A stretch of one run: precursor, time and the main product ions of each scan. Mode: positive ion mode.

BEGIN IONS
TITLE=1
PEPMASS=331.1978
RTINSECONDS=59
86.099 6
98.064 4
105.034 22
106.038 3
132.102 4
136.074 4
141.101 5
149.059 100
150.063 15
154.096 5
169.095 4
185.165 3
186.122 5
329.152 5
END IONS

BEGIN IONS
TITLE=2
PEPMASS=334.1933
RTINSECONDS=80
84.046 4
86.098 6
105.034 32
106.040 4
132.102 5
136.073 5
137.059 3
149.060 100
150.065 13
157.101 3
158.061 5
175.086 4
332.160 6
END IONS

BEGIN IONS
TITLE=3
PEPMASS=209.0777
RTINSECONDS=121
91.057 8
107.050 6
116.049 17
134.059 21
136.099 5
144.045 19
145.046 5
148.037 11
149.040 7
162.055 100
163.057 13
END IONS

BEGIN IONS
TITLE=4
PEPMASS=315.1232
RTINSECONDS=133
84.083 5
86.098 17
105.034 43
107.048 6
116.072 4
123.080 4
133.079 4
149.059 100
150.076 17
163.098 6
173.128 8
254.103 4
298.103 4
313.162 6
END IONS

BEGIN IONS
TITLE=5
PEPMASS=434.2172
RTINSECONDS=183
87.046 32
89.061 13
95.050 11
107.050 68
123.045 47
133.088 9
140.047 15
155.070 65
183.065 100
184.068 13
193.086 97
194.089 13
252.160 14
434.217 27
END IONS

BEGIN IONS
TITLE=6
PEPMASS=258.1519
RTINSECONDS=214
110.070 7
119.060 5
120.072 7
122.067 5
126.068 6
126.090 6
129.074 6
134.085 60
141.091 19
149.094 5
155.090 13
164.094 100
213.109 4
215.129 4
END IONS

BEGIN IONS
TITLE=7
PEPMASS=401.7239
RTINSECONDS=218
87.046 53
89.060 90
99.046 56
110.072 52
133.086 100
137.059 50
166.086 94
180.101 80
331.175 71
347.166 73
349.184 49
375.199 63
391.195 57
393.206 61
END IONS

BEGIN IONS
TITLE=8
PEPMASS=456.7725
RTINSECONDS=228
86.098 17
87.045 17
89.062 52
124.079 16
133.085 30
144.078 21
155.071 15
180.102 43
195.088 17
330.155 21
331.164 16
396.290 19
414.299 100
415.305 18
END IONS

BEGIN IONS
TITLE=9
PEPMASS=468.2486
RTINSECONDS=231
110.072 7
133.086 4
156.076 8
180.100 3
271.146 3
285.158 14
343.165 19
344.172 100
345.176 20
346.179 3
347.168 4
420.283 5
466.291 13
468.250 9
END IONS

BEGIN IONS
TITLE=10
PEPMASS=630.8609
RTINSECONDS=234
87.046 18
89.062 64
111.045 17
133.086 100
155.069 12
177.111 39
217.104 16
261.131 27
305.157 17
349.184 20
393.210 30
437.235 37
481.262 26
525.289 14
END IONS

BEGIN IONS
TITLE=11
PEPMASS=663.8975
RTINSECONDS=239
89.061 62
133.086 100
155.070 17
166.086 15
177.112 46
180.105 19
239.148 14
303.171 13
305.155 13
349.186 12
393.207 13
437.237 27
481.260 32
525.286 15
END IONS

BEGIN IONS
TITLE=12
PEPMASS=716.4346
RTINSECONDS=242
87.046 14
89.061 69
133.086 100
177.111 49
221.136 14
261.128 18
305.155 22
349.185 19
393.209 22
437.236 25
472.208 16
481.262 30
525.289 26
569.315 13
END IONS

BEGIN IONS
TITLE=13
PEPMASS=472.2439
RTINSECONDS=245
124.076 7
166.086 2
168.065 7
180.101 100
181.104 11
303.170 19
304.172 3
328.119 4
346.128 7
347.160 20
348.163 4
469.309 7
END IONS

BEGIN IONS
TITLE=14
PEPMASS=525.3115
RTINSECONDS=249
87.046 24
89.061 100
91.048 14
120.082 18
124.079 17
133.085 75
137.058 24
155.070 17
166.088 12
177.112 16
180.102 31
294.112 13
343.165 16
399.122 14
END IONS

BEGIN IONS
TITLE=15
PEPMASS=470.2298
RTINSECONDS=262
124.076 3
166.086 5
180.102 11
327.135 3
343.160 4
344.172 3
345.144 100
346.147 27
347.153 4
468.242 2
468.295 2
END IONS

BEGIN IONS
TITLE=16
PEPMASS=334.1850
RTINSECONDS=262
81.073 6
105.033 24
124.073 6
133.101 6
137.058 7
149.059 100
150.062 17
166.084 6
180.100 8
204.048 9
228.118 6
243.146 19
302.162 16
303.161 6
END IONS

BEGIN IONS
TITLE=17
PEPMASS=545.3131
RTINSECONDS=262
180.101 18
271.144 30
297.158 42
298.165 24
404.196 11
405.199 7
406.213 16
418.210 19
419.220 100
420.225 41
421.235 83
422.236 23
543.295 14
545.310 20
END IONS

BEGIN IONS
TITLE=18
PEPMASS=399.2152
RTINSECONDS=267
124.075 12
125.081 3
166.087 3
180.098 2
199.096 2
212.107 3
226.122 2
257.101 5
272.127 100
273.131 21
274.133 4
288.148 2
301.150 4
END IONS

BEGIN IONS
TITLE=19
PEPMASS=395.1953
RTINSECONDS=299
107.049 41
119.087 4
124.075 6
131.086 5
134.061 5
152.069 9
229.133 55
230.134 8
261.158 6
271.142 7
272.122 7
289.154 100
290.156 18
335.172 4
END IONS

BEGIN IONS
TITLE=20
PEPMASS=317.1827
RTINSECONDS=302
93.072 8
105.035 42
106.038 6
109.066 12
123.082 7
149.060 100
150.065 7
159.118 6
181.090 6
229.134 9
257.163 46
258.167 7
273.120 6
317.182 8
END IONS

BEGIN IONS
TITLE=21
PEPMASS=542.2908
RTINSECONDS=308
119.087 7
124.075 8
137.057 9
162.111 100
163.114 16
166.087 8
180.103 7
195.095 7
288.150 16
289.154 9
299.142 7
355.261 9
381.192 7
483.217 12
END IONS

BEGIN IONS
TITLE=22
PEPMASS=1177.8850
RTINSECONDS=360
339.267 6
357.278 100
358.282 32
359.284 4
375.289 23
376.292 6
393.300 2
767.583 3
785.594 17
786.597 9
787.601 2
END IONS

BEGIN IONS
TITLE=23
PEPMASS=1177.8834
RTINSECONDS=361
339.267 5
357.278 100
358.281 26
359.284 3
375.288 19
376.292 5
767.582 2
785.593 12
786.596 7
END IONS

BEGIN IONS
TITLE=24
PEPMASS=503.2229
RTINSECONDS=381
97.066 5
123.042 6
149.097 8
195.088 7
364.172 6
367.161 10
382.183 100
383.184 30
384.188 9
410.173 6
485.213 25
486.213 9
500.306 5
501.318 28
END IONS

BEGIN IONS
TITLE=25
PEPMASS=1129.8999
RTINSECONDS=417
149.132 3
163.148 3
177.164 3
195.137 3
209.152 3
223.168 3
249.184 3
263.201 3
323.272 5
341.283 12
342.287 4
359.294 100
360.297 26
361.301 4
END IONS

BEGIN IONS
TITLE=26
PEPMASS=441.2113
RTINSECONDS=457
105.071 48
109.102 43
121.062 40
123.041 100
123.083 53
135.082 56
137.133 35
183.058 43
195.097 37
209.080 87
237.115 51
251.124 56
283.108 45
311.145 67
END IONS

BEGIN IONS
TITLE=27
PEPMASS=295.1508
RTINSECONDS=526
60.049 44
102.092 78
109.103 41
111.085 44
121.065 37
121.102 51
123.042 100
123.118 55
137.095 40
179.069 72
183.063 42
221.111 50
237.110 74
293.134 40
END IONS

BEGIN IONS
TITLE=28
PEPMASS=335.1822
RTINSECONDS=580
97.066 20
107.084 23
111.081 22
123.115 22
137.099 24
165.090 25
179.066 20
179.105 20
193.083 37
277.140 57
279.122 30
279.155 21
333.164 39
335.180 100
END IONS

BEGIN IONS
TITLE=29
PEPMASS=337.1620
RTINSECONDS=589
85.103 51
97.103 100
100.077 52
123.044 54
123.080 73
193.083 55
209.078 53
249.146 77
275.129 68
277.139 83
279.125 58
335.149 75
335.182 75
337.158 88
END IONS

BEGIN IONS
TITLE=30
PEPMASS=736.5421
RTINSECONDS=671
74.099 100
75.102 8
123.041 20
181.082 10
193.082 8
195.098 10
197.080 10
209.079 8
255.119 10
267.120 8
323.149 8
329.156 10
385.181 7
403.200 7
END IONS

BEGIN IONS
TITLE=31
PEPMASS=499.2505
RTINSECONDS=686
121.062 37
123.042 100
137.056 44
181.082 81
195.098 32
209.078 38
223.093 34
235.130 25
237.110 55
253.101 25
255.120 47
295.151 33
369.188 26
499.249 35
END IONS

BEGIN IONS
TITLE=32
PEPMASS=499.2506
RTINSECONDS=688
74.099 23
123.042 100
137.058 31
181.083 70
195.099 52
197.076 29
209.080 31
223.093 34
237.109 44
251.087 26
251.123 32
255.122 31
295.151 31
499.258 24
END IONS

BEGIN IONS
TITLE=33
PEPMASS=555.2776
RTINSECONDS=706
123.041 100
137.058 26
179.102 25
181.082 60
193.083 26
195.098 31
197.077 29
209.078 33
223.093 25
237.109 37
251.123 26
255.120 24
267.117 24
555.279 25
END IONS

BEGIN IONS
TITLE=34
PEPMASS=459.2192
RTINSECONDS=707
74.099 30
121.063 38
123.042 100
137.057 52
165.052 24
181.082 30
183.062 62
197.078 48
225.072 17
253.103 18
255.120 48
269.135 45
325.160 18
329.156 21
END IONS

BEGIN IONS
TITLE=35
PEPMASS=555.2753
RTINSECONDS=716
123.043 100
137.058 45
181.083 70
193.084 27
195.101 35
197.078 33
209.078 27
223.094 31
237.110 45
251.125 24
255.119 39
267.122 26
295.150 39
311.146 31
END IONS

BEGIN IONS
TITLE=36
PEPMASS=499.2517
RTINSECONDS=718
74.099 32
123.042 100
137.058 65
165.053 26
181.083 73
193.082 29
195.100 34
197.077 47
209.079 35
223.095 26
237.109 43
255.120 38
295.150 28
499.253 31
END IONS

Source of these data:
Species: Homo sapiens
Acquired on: maXis
Preparation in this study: Fecal extracts analysed by C18 reversed-phase UHPLC with positive-mode LC-MS/MS on a Bruker maXis Impact.
Run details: method: C18 RP-UHPLC, positive mode, Bruker maXis Impact; time: baseline; material: feces; treatment: baseline before ketone supplementation
Project: OSU - STAK - Human Fecal Samples - Ketone Supplementation
Accession: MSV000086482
